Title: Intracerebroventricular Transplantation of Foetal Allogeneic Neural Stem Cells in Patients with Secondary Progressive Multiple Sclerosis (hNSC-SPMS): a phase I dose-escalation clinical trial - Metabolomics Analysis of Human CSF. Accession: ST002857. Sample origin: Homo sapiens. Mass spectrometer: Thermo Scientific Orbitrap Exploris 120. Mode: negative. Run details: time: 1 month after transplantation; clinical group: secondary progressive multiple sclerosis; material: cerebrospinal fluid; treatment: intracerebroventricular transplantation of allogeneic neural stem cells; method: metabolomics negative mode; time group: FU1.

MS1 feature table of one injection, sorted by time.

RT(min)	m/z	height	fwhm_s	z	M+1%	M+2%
0.80	770.9481	2.3e5	2	-	-	-
0.80	729.9467	2.3e5	3	-	-	-
0.80	754.9148	1.5e5	2	-	-	-
0.80	590.4319	1.5e5	2	-	-	-
0.80	812.8979	1.5e5	2	-	-	-
0.80	590.9676	8.0e5	7	-	-	-
0.80	493.9939	7.7e5	7	1	29	-
0.80	485.0032	7.4e5	5	-	-	-
0.80	606.9420	5.3e5	4	-	-	-
0.80	667.9393	4.9e5	5	-	-	-
0.80	672.9709	4.6e5	2	-	-	-
0.80	647.9441	4.3e5	2	-	-	-
0.80	614.9289	4.2e5	7	-	-	-
0.80	524.9957	4.2e5	7	-	-	-
0.80	655.9583	3.6e5	3	-	-	-
0.80	712.9630	3.5e5	7	-	-	-
0.80	700.9251	3.5e5	5	-	-	-
0.80	585.9363	3.2e5	6	-	-	-
0.80	618.9228	3.2e5	6	-	-	-
0.80	594.9612	3.0e5	6	-	-	-
0.80	754.9736	2.8e5	3	-	-	-
0.80	736.9243	2.7e5	7	-	-	-
0.80	778.9343	2.6e5	3	-	-	-
0.80	577.9206	2.4e5	6	-	-	-
0.80	255.1075	2.4e5	5	-	-	-
0.80	876.9117	2.3e5	1	-	-	-
0.80	576.9518	2.2e5	5	-	-	-
0.80	536.9194	1.6e5	2	-	-	-
0.80	470.9876	1.4e5	4	-	-	-
0.80	177.0404	1.2e5	6	-	-	-
0.81	426.9614	6.8e5	7	-	-	-
0.81	320.9971	5.5e5	9	-	-	-
0.81	802.8966	3.1e5	5	-	-	-
0.81	671.9054	3.1e5	5	-	-	-
0.81	720.8929	2.3e5	7	-	-	-
0.81	760.8850	2.1e5	7	-	-	-
0.81	690.9034	2.1e5	7	-	-	-
0.81	908.8600	1.7e5	2	-	-	-
0.81	540.9130	6.9e5	2	-	-	-
0.81	532.9257	4.0e5	6	-	-	-
0.82	434.9486	1.3e6	8	1	10	-
0.82	474.9411	7.8e5	3	-	-	-
0.82	262.9552	6.4e5	8	-	-	-
0.82	156.9909	5.7e5	9	-	-	-
0.82	384.9507	4.1e5	2	-	-	-
0.82	646.8773	3.8e5	2	-	-	-
0.82	502.9362	3.1e5	4	-	-	-
0.82	560.9092	2.3e5	1	-	-	-
0.82	604.8668	2.1e5	2	-	-	-
0.82	490.9151	2.0e5	2	-	-	-
0.82	638.8903	1.9e5	2	-	-	-
0.82	752.8414	1.6e5	3	-	-	-
0.82	145.0982	1.4e5	3	-	-	-
0.82	499.9113	1.3e5	2	-	-	-
0.82	662.8516	1.3e5	2	-	-	-
0.82	412.9456	1.3e5	1	-	-	-
0.82	534.9412	1.3e5	3	-	-	-
0.82	548.8997	1.2e5	2	-	-	-
0.82	85.0295	1.2e5	3	-	-	-
0.82	135.0299	9.9e4	1	-	-	-
0.82	572.8897	9.7e4	1	-	-	-
0.82	248.9395	8.5e4	2	-	-	-
0.82	208.9859	6.3e5	1	-	-	-
0.82	215.0328	6.0e5	1	-	-	-
0.82	173.0091	4.5e5	2	-	-	-
0.82	450.9226	2.9e5	2	-	-	-
0.82	670.8385	2.5e5	2	-	-	-
0.82	94.9806	2.5e5	3	-	-	-
0.82	686.8697	2.4e5	6	-	-	-
0.82	420.9329	2.3e5	2	-	-	-
0.82	556.8869	1.8e5	2	-	-	-
0.82	734.7922	1.7e5	2	-	-	-
0.82	217.0298	1.6e5	2	-	-	-
0.82	542.9287	1.4e5	2	-	-	-
0.82	596.8794	1.4e5	2	-	-	-
0.82	102.9568	1.4e5	4	-	-	-
0.82	111.0088	1.3e5	2	-	-	-
0.82	519.9073	1.3e5	1	-	-	-
0.82	710.8313	1.3e5	2	-	-	-
0.82	210.9829	1.2e5	1	-	-	-
0.82	620.8404	1.1e5	2	-	-	-
0.82	792.8339	1.1e5	1	-	-	-
0.82	686.8123	1.1e5	2	-	-	-
0.82	858.8047	1.1e5	1	-	-	-
0.82	632.8615	1.0e5	1	-	-	-
0.82	508.9387	9.5e4	1	-	-	-
0.82	816.7948	7.5e4	1	-	-	-
0.82	288.9320	7.2e4	2	-	-	-
0.82	882.7665	6.7e4	1	-	-	-
0.83	226.9964	8.5e5	2	-	-	-
0.83	564.8740	3.9e5	3	-	-	-
0.83	302.9477	3.8e5	3	-	-	-
0.83	628.8278	2.0e5	2	-	-	-
0.83	474.8837	1.7e5	2	-	-	-
0.83	460.9255	1.7e5	2	-	-	-
0.83	694.7997	1.4e5	2	-	-	-
0.83	526.8975	1.4e5	2	-	-	-
0.83	776.8027	1.4e5	2	-	-	-
0.83	241.0120	8.8e4	1	-	-	-
0.83	800.7640	7.9e4	1	-	-	-
0.83	126.9051	7.2e4	20	-	-	-
0.83	352.9454	1.4e6	3	1	7	-
0.83	416.8992	5.2e5	2	-	-	-
0.83	173.1044	4.8e5	5	-	-	-
0.83	334.8963	4.6e5	3	-	-	-
0.83	498.9023	4.4e5	2	-	-	-
0.83	400.8678	3.7e5	2	-	-	-
0.83	588.8354	2.9e5	2	-	-	-
0.83	612.7966	2.8e5	2	-	-	-
0.83	522.8636	2.7e5	2	-	-	-
0.83	368.9194	2.6e5	3	-	-	-
0.83	338.9298	2.3e5	3	-	-	-
0.83	408.9119	2.0e5	3	-	-	-
0.83	546.8248	1.8e5	2	-	-	-
0.83	506.8322	1.7e5	2	-	-	-
0.83	378.9223	1.6e5	2	-	-	-
0.83	580.8480	1.4e5	2	-	-	-
0.83	498.8449	1.3e5	2	-	-	-
0.83	144.9754	1.2e5	4	-	-	-
0.83	652.7890	1.2e5	2	-	-	-
0.83	604.8095	1.1e5	2	-	-	-
0.83	326.9662	1.1e5	3	-	-	-
0.83	444.8942	1.0e5	2	-	-	-
0.83	644.8014	9.2e4	2	-	-	-
0.83	710.7738	9.0e4	2	-	-	-
0.83	145.0619	8.5e4	7	-	-	-
0.83	840.7556	7.8e4	1	-	-	-
0.83	758.7533	7.4e4	1	-	-	-
0.83	840.6991	7.3e4	1	-	-	-
0.83	277.0895	6.9e4	1	-	-	-
0.83	116.9596	6.1e4	5	-	-	-
0.83	310.9350	1.2e6	3	1	4	-
0.83	392.9380	9.6e5	3	1	10	-
0.83	228.9318	8.8e5	3	-	-	-
0.83	376.9067	7.4e5	3	1	7	-
0.83	458.9099	6.7e5	2	-	-	-
0.83	100.9856	5.9e5	5	-	-	-
0.83	244.9631	4.4e5	3	-	-	-
0.83	220.9446	4.2e5	4	-	-	-
0.83	482.8710	4.1e5	2	-	-	-
0.83	188.9393	3.8e5	3	-	-	-
0.83	272.9581	3.7e5	3	-	-	-
0.83	190.9550	3.2e5	4	-	-	-
0.83	294.9036	2.5e5	3	-	-	-
0.83	326.9089	2.4e5	3	-	-	-
0.83	392.8806	2.0e5	3	-	-	-
0.83	440.8604	1.7e5	2	-	-	-
0.83	256.9267	1.5e5	3	-	-	-
0.83	432.8732	1.5e5	3	-	-	-
0.83	718.7610	1.4e5	1	-	-	-
0.83	410.9039	1.3e5	3	-	-	-
0.83	264.9263	1.2e5	4	-	-	-
0.83	206.9499	1.2e5	4	-	-	-
0.83	628.7706	1.1e5	2	-	-	-
0.83	416.8419	9.9e4	2	-	-	-
0.83	184.9680	9.4e4	4	-	-	-
0.83	538.8376	9.0e4	2	-	-	-
0.83	734.7352	8.4e4	1	-	-	-
0.83	750.7661	8.2e4	2	-	-	-
0.83	516.8685	8.0e4	2	-	-	-
0.83	484.8867	7.5e4	2	-	-	-
0.83	362.8911	7.3e4	2	-	-	-
0.83	176.9836	6.9e4	4	-	-	-
0.83	562.7983	6.3e4	1	-	-	-
0.83	402.8836	6.2e4	1	-	-	-
0.84	286.9164	3.3e5	3	-	-	-
0.84	268.9244	3.0e5	3	-	-	-
0.84	122.9676	2.7e5	5	-	-	-
0.84	304.9399	2.3e5	4	-	-	-
0.84	344.9323	1.8e5	3	-	-	-
0.84	450.8966	1.2e5	2	-	-	-
0.84	296.9193	1.0e5	2	-	-	-
0.84	180.9521	8.4e4	4	-	-	-
0.84	230.9475	6.6e4	2	-	-	-
0.84	198.9626	6.1e4	4	-	-	-
0.84	162.9601	1.2e6	4	-	-	-
0.84	328.9012	1.9e5	3	-	-	-
0.84	368.8935	1.5e5	3	-	-	-
0.84	178.9340	1.4e5	4	-	-	-
0.84	140.9782	1.3e5	4	-	-	-
0.84	114.9803	9.3e4	6	-	-	-
0.84	350.8701	8.3e4	3	-	-	-
0.84	330.8981	7.9e4	2	-	-	-
0.84	474.8580	6.2e4	3	-	-	-
0.85	180.9262	2.9e5	4	-	-	-
0.85	262.9293	2.7e5	4	-	-	-
0.85	244.9058	2.0e5	3	-	-	-
0.85	224.9338	1.3e5	5	-	-	-
0.85	246.8979	1.2e5	4	-	-	-
0.85	156.9650	9.5e4	5	-	-	-
0.85	166.9574	8.4e4	4	-	-	-
0.85	149.0096	6.5e4	31	-	-	-
0.85	222.9368	4.1e5	5	-	-	-
0.85	286.8905	1.1e5	3	-	-	-
0.85	182.9232	8.5e4	5	-	-	-
0.85	220.9187	8.1e4	4	-	-	-
0.86	74.9619	1.8e5	8	-	-	-
0.86	290.9451	7.1e4	6	-	-	-
0.86	76.9590	6.8e4	9	-	-	-
0.88	180.0666	1.3e6	1	-	-	-
0.88	151.0262	3.9e5	1	-	-	-
0.88	262.0697	1.7e5	1	-	-	-
0.88	202.0486	1.1e5	1	-	-	-
0.89	243.0623	5.6e5	1	1	10	-
0.89	135.0313	2.1e5	1	-	-	-
0.89	131.0714	1.3e5	1	-	-	-
0.89	284.0516	6.7e4	1	-	-	-
0.89	279.0390	1.8e5	1	1	13	30
0.89	115.0401	1.7e5	32	-	-	-
0.89	170.0799	1.3e5	2	-	-	-
0.90	212.0904	2.3e5	2	-	-	-
0.90	241.0121	1.6e5	2	-	-	-
0.90	188.0460	6.8e4	2	-	-	-
0.91	96.9697	1.7e5	10	-	-	-
0.92	93.0207	1.0e5	2	-	-	-
0.93	134.8947	5.2e5	16	-	-	-
0.93	174.9925	1.4e5	4	-	-	-
0.94	194.9059	3.5e5	12	-	-	-
0.94	93.0207	1.0e5	2	-	-	-
0.95	136.8917	1.6e5	16	-	-	-
0.95	96.9601	1.6e5	9	-	-	-
0.99	96.9601	1.8e5	4	-	-	-
0.99	100.9857	1.7e5	4	-	-	-
1.00	192.9652	6.4e4	24	-	-	-
1.01	193.9631	1.3e5	29	-	-	-
1.01	94.9806	1.3e5	13	-	-	-
1.02	98.0248	2.0e5	21	-	-	-
1.05	96.9601	1.9e5	2	-	-	-
1.06	129.0558	3.4e5	9	1	8	-
1.08	109.0408	7.8e4	21	-	-	-
1.08	230.0129	6.0e4	3	-	-	-
1.09	92.9280	1.7e5	27	-	-	-
1.09	93.0207	1.2e5	11	-	-	-
1.11	235.9789	6.3e4	14	-	-	-
1.12	94.9251	9.9e4	35	-	-	-
1.13	115.0513	9.9e4	20	-	-	-
1.17	93.0207	1.2e5	11	-	-	-
1.19	117.9287	1.3e5	23	-	-	-
1.19	164.0718	7.6e5	14	1	11	-
1.22	98.0248	2.1e5	7	-	-	-
1.22	96.9601	1.9e5	12	-	-	-
1.25	189.0074	1.6e5	3	-	-	-
1.26	172.9942	1.3e5	4	-	-	-
1.26	83.0251	5.2e5	54	-	-	-
1.26	68.0142	1.7e5	55	-	-	-
1.26	109.0408	7.3e4	5	-	-	-
1.26	116.0354	6.2e4	52	-	-	-
1.27	98.0248	2.3e5	6	-	-	-
1.27	86.0248	1.2e5	57	-	-	-
1.27	117.0194	7.1e4	54	-	-	-
1.27	241.0180	6.8e4	26	-	-	-
1.28	117.9287	1.6e5	7	-	-	-
1.28	121.0296	6.3e4	29	-	-	-
1.29	172.9942	1.5e5	2	-	-	-
1.29	163.8404	8.3e4	18	-	-	-
1.30	159.0150	4.4e5	30	1	13	-
1.30	176.9811	1.1e5	32	-	-	-
1.30	235.9791	7.7e4	22	1	17	-
1.30	117.0044	6.7e4	25	-	-	-
1.32	189.0074	2.1e5	4	-	-	-
1.32	115.0513	1.2e5	11	-	-	-
1.33	115.0765	9.9e4	42	-	-	-
1.33	184.0102	8.5e4	29	-	-	-
1.33	85.0044	6.7e4	47	-	-	-
1.34	189.0075	2.3e5	11	1	8	-
1.34	188.0107	2.0e5	35	-	-	-
1.34	301.0267	1.9e5	25	1	28	34
1.34	343.0372	1.2e5	21	-	-	-
1.34	222.9767	7.7e4	28	-	-	-
1.34	144.9993	6.5e4	29	-	-	-
1.35	121.0296	6.1e4	5	-	-	-
1.36	172.9942	1.6e5	3	-	-	-
1.37	236.9923	3.2e5	29	-	-	-
1.37	334.9770	7.3e4	35	-	-	-
1.37	72.0091	6.8e4	59	-	-	-
1.39	97.0408	9.7e4	56	-	-	-
1.41	98.0248	2.2e5	9	1	7	-
1.41	115.0513	1.1e5	10	-	-	-
1.42	204.0264	7.5e4	35	-	-	-
1.42	142.0203	9.3e4	7	-	-	-
1.42	335.9748	1.1e5	35	-	-	-
1.42	287.0110	7.7e4	33	-	-	-
1.43	177.9682	1.9e5	31	-	-	-
1.43	161.0126	6.6e4	27	-	-	-
1.44	117.9287	1.6e5	8	-	-	-
1.45	116.9725	1.5e5	21	-	-	-
1.47	121.0296	6.7e4	7	-	-	-
1.47	271.9405	7.0e4	46	-	-	-
1.50	91.0221	1.2e5	7	-	-	-
1.51	117.9287	1.6e5	4	-	-	-
1.51	120.0316	2.1e5	17	-	-	-
1.54	94.9806	1.1e5	14	-	-	-
1.57	189.0074	2.0e5	2	-	-	-
1.57	115.0513	1.1e5	7	-	-	-
1.57	235.9794	6.0e4	3	-	-	-
1.58	121.0296	6.2e4	5	-	-	-
1.60	93.0207	1.2e5	19	-	-	-
1.61	168.8363	1.0e5	31	-	-	-
1.61	92.9281	9.9e4	20	-	-	-
1.62	170.8333	1.6e5	30	-	-	-
1.62	172.8301	8.5e4	30	1	13	27
1.62	165.8374	7.9e4	8	-	-	-
1.62	312.8229	7.1e4	58	-	-	-
1.64	113.0357	7.8e4	56	-	-	-
1.64	74.0248	2.3e5	5	-	-	-
1.64	174.9925	1.9e5	26	-	-	-
1.65	96.9601	1.2e5	18	-	-	-
1.67	98.0248	2.2e5	7	-	-	-
1.67	235.9790	8.1e4	17	-	-	-
1.69	99.0064	1.9e5	6	-	-	-
1.70	98.0248	2.4e5	2	-	-	-
1.72	303.9612	6.8e4	16	-	-	-
1.72	172.9942	1.7e5	19	-	-	-
1.72	115.0513	1.2e5	6	-	-	-
1.73	93.0207	1.1e5	3	-	-	-
1.73	365.0316	7.7e4	8	1	20	19
1.73	283.0287	5.4e5	11	1	11	3
1.73	74.0248	2.3e5	12	-	-	-
1.74	98.0248	2.0e5	10	-	-	-
1.74	91.0221	1.4e5	10	-	-	-
1.74	199.0071	9.0e4	1	-	-	-
1.74	220.9960	6.6e4	9	-	-	-
1.74	134.0473	2.2e5	1	-	-	-
1.74	109.0408	9.3e4	7	-	-	-
1.74	285.0262	7.5e4	12	-	-	-
1.74	254.9973	7.0e4	7	-	-	-
1.74	95.0251	6.4e4	10	-	-	-
1.75	269.0130	2.4e5	12	-	-	-
1.75	317.9768	1.6e5	11	-	-	-
1.75	359.0147	1.2e5	15	1	19	-
1.75	158.9392	8.8e4	10	-	-	-
1.75	351.0160	7.1e4	7	-	-	-
1.75	202.0289	3.6e5	15	-	-	-
1.75	241.0830	1.2e5	1	-	-	-
1.75	316.9790	1.1e5	12	-	-	-
1.75	247.1187	1.1e5	1	-	-	-
1.75	277.0597	9.3e4	1	-	-	-
1.75	284.9906	7.9e4	9	-	-	-
1.75	240.9694	7.5e4	18	-	-	-
1.75	163.0252	7.4e4	1	-	-	-
1.76	202.9874	6.2e5	14	-	-	-
1.76	299.0064	1.8e5	9	1	12	-
1.76	238.9689	1.2e5	45	-	-	-
1.76	201.1132	9.8e4	2	-	-	-
1.76	165.0194	6.8e4	1	-	-	-
1.77	126.9647	5.8e5	60	-	-	-
1.77	151.0432	2.0e5	2	1	12	-
1.77	220.9602	1.5e5	16	-	-	-
1.77	101.0608	1.2e5	70	-	-	-
1.77	345.0942	1.1e5	1	-	-	-
1.77	174.9547	1.1e5	46	-	-	-
1.77	271.0701	1.0e5	1	-	-	-
1.77	375.1661	9.7e4	1	-	-	-
1.77	188.9718	8.9e4	8	-	-	-
1.77	177.9682	2.8e5	22	-	-	-
1.77	85.0295	1.9e5	1	-	-	-
1.78	101.0245	2.7e5	19	1	7	-
1.78	106.0411	1.0e5	5	-	-	-
1.78	157.0871	4.4e5	2	1	7	-
1.78	261.1344	2.8e5	1	-	-	-
1.78	126.9051	1.5e5	10	-	-	-
1.78	165.8374	9.6e4	2	-	-	-
1.78	236.9713	7.7e5	50	1	7	-
1.78	221.9580	2.6e5	30	-	-	-
1.78	180.0545	1.5e5	1	-	-	-
1.78	163.8403	1.1e5	2	-	-	-
1.78	151.0402	9.7e4	2	-	-	-
1.78	264.0351	8.2e4	1	-	-	-
1.79	207.0121	2.2e5	1	-	-	-
1.79	171.0483	1.1e5	2	-	-	-
1.79	360.2392	9.3e4	1	-	-	-
1.79	168.9894	7.9e5	1	-	-	-
1.79	227.0413	3.9e5	1	-	-	-
1.79	149.0096	3.1e5	1	-	-	-
1.79	178.0669	2.8e5	1	-	-	-
1.79	168.0198	2.4e5	1	-	-	-
1.79	213.0256	2.4e5	1	-	-	-
1.79	186.0560	2.1e5	1	-	-	-
1.79	169.0170	1.6e5	1	-	-	-
1.79	191.0563	6.2e4	2	-	-	-
1.79	182.0096	6.1e4	1	-	-	-
1.79	357.1410	6.0e4	1	-	-	-
1.80	107.0377	5.5e5	1	-	-	-
1.80	159.1027	4.6e5	1	-	-	-
1.80	183.1027	4.5e5	1	-	-	-
1.80	241.9962	4.4e5	1	-	-	-
1.80	212.9792	3.9e5	1	-	-	-
1.80	185.0747	3.0e5	1	-	-	-
1.80	215.1289	2.8e5	1	-	-	-
1.80	165.0557	1.9e5	1	-	-	-
1.80	169.0870	1.6e5	2	-	-	-
1.80	287.1500	1.2e5	1	-	-	-
1.80	108.0455	7.6e4	1	-	-	-
1.80	149.0481	6.9e4	2	-	-	-
1.80	221.0820	1.3e6	1	1	12	-
1.80	213.1132	9.4e4	2	-	-	-
1.80	203.1289	8.5e4	2	-	-	-
1.80	275.1501	7.5e4	2	-	-	-
1.81	214.1449	3.1e5	1	-	-	-
1.81	192.0826	2.6e5	1	-	-	-
